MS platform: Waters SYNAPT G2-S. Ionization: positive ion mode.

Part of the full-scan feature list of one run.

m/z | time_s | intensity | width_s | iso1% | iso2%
157.042 | 291 | 1.8e2 | 1 | - | -
211.141 | 291 | 1.7e2 | 1 | - | -
140.001 | 291 | 5.0e2 | 1 | - | -
139.049 | 291 | 1.6e2 | 2 | - | -
214.953 | 291 | 2.5e2 | 5 | - | -
182.189 | 291 | 1.3e2 | 5 | - | -
130.933 | 291 | 1.3e2 | 2 | - | -
161.096 | 291 | 1.8e2 | 5 | - | -
84.995 | 291 | 1.8e2 | 2 | - | -
802.624 | 292 | 1.4e2 | 2 | - | -
384.557 | 292 | 1.3e2 | 5 | - | -
83.999 | 292 | 3.4e2 | 2 | - | -
177.126 | 292 | 1.7e2 | 3 | - | -
217.102 | 293 | 3.4e2 | 4 | - | -
136.061 | 293 | 3.4e2 | 5 | - | -
768.107 | 293 | 2.0e2 | 3 | - | -
158.011 | 293 | 2.0e2 | 3 | - | -
553.598 | 293 | 1.7e2 | 2 | - | -
126.021 | 293 | 1.5e2 | 3 | - | -
170.095 | 295 | 1.5e2 | 2 | - | -
240.985 | 295 | 2.6e2 | 3 | - | -
102.968 | 296 | 2.9e2 | 2 | - | -
84.995 | 296 | 1.3e2 | 3 | - | -
99.978 | 296 | 2.6e2 | 1 | - | -
197.126 | 296 | 2.4e2 | 2 | - | -
206.137 | 296 | 1.6e2 | 6 | - | -
228.118 | 296 | 2.5e2 | 1 | - | -
278.905 | 296 | 1.7e2 | 2 | - | -
104.992 | 296 | 1.4e2 | 4 | - | -
384.563 | 297 | 2.0e2 | 1 | - | -
768.118 | 297 | 1.7e2 | 2 | - | -
112.920 | 297 | 1.7e2 | 2 | - | -
111.091 | 297 | 3.6e2 | 2 | - | -
172.943 | 297 | 2.9e2 | 1 | - | -
219.056 | 297 | 2.4e2 | 1 | - | -
217.103 | 297 | 3.0e2 | 5 | - | -
338.964 | 297 | 1.5e2 | 3 | - | -
262.978 | 297 | 1.4e2 | 1 | - | -
210.111 | 297 | 1.6e2 | 1 | - | -
187.143 | 298 | 2.3e2 | 2 | - | -
154.976 | 298 | 1.4e2 | 3 | - | -
170.130 | 298 | 1.2e2 | 2 | - | -
132.102 | 298 | 1.5e2 | 3 | - | -
177.126 | 298 | 1.6e2 | 1 | - | -
183.109 | 298 | 2.5e2 | 1 | - | -
126.021 | 299 | 2.6e2 | 2 | - | -
195.121 | 299 | 1.4e2 | 2 | - | -
240.989 | 299 | 1.8e2 | 1 | - | -
341.088 | 299 | 1.8e2 | 1 | - | -
136.931 | 300 | 1.3e2 | 5 | - | -
384.558 | 300 | 3.2e2 | 1 | - | -
261.125 | 300 | 1.5e2 | 1 | - | -
508.003 | 300 | 1.3e2 | 2 | - | -
128.952 | 300 | 3.2e2 | 1 | - | -
154.121 | 300 | 1.5e2 | 6 | - | -
211.141 | 300 | 1.4e2 | 1 | - | -
150.111 | 301 | 2.8e2 | 2 | - | -
157.040 | 301 | 1.4e2 | 2 | - | -
130.932 | 301 | 2.5e2 | 2 | - | -
101.008 | 301 | 1.2e2 | 5 | - | -
413.261 | 302 | 1.6e2 | 3 | - | -
214.952 | 302 | 3.2e2 | 4 | - | -
170.128 | 302 | 2.4e2 | 2 | - | -
122.059 | 302 | 1.4e2 | 3 | - | -
126.020 | 302 | 1.7e2 | 1 | - | -
125.025 | 302 | 1.7e2 | 2 | - | -
136.061 | 302 | 3.8e2 | 5 | - | -
149.022 | 302 | 2.7e2 | 3 | - | -
170.096 | 302 | 1.4e2 | 1 | - | -
197.129 | 303 | 2.1e2 | 1 | - | -
210.110 | 303 | 1.5e2 | 2 | - | -
171.148 | 303 | 3.0e2 | 2 | - | -
228.118 | 303 | 1.8e2 | 1 | - | -
142.035 | 303 | 1.2e2 | 4 | - | -
240.984 | 303 | 3.4e2 | 1 | - | -
187.145 | 303 | 1.7e2 | 2 | - | -
261.122 | 303 | 1.4e2 | 2 | - | -
767.105 | 304 | 1.2e2 | 1 | - | -
338.965 | 304 | 2.0e2 | 2 | - | -
158.014 | 304 | 1.6e2 | 2 | - | -
121.038 | 304 | 1.5e2 | 1 | - | -
139.122 | 304 | 1.8e2 | 3 | - | -
84.995 | 304 | 1.2e2 | 6 | - | -
170.128 | 305 | 3.7e2 | 2 | - | -
157.040 | 305 | 1.5e2 | 2 | - | -
102.968 | 305 | 1.9e2 | 3 | - | -
136.063 | 305 | 1.6e2 | 3 | - | -
104.992 | 305 | 1.2e2 | 4 | - | -
197.124 | 305 | 1.5e2 | 3 | - | -
82.997 | 306 | 5.4e2 | 2 | - | -
219.054 | 306 | 1.5e2 | 2 | - | -
187.142 | 306 | 1.3e2 | 3 | - | -
195.118 | 307 | 1.5e2 | 5 | - | -
139.050 | 307 | 1.5e2 | 3 | - | -
101.008 | 308 | 1.6e2 | 3 | - | -
254.948 | 308 | 1.6e2 | 2 | - | -
384.561 | 308 | 3.7e2 | 4 | - | -
228.120 | 308 | 1.2e2 | 2 | - | -
768.106 | 308 | 2.4e2 | 2 | - | -
136.931 | 308 | 1.4e2 | 1 | - | -
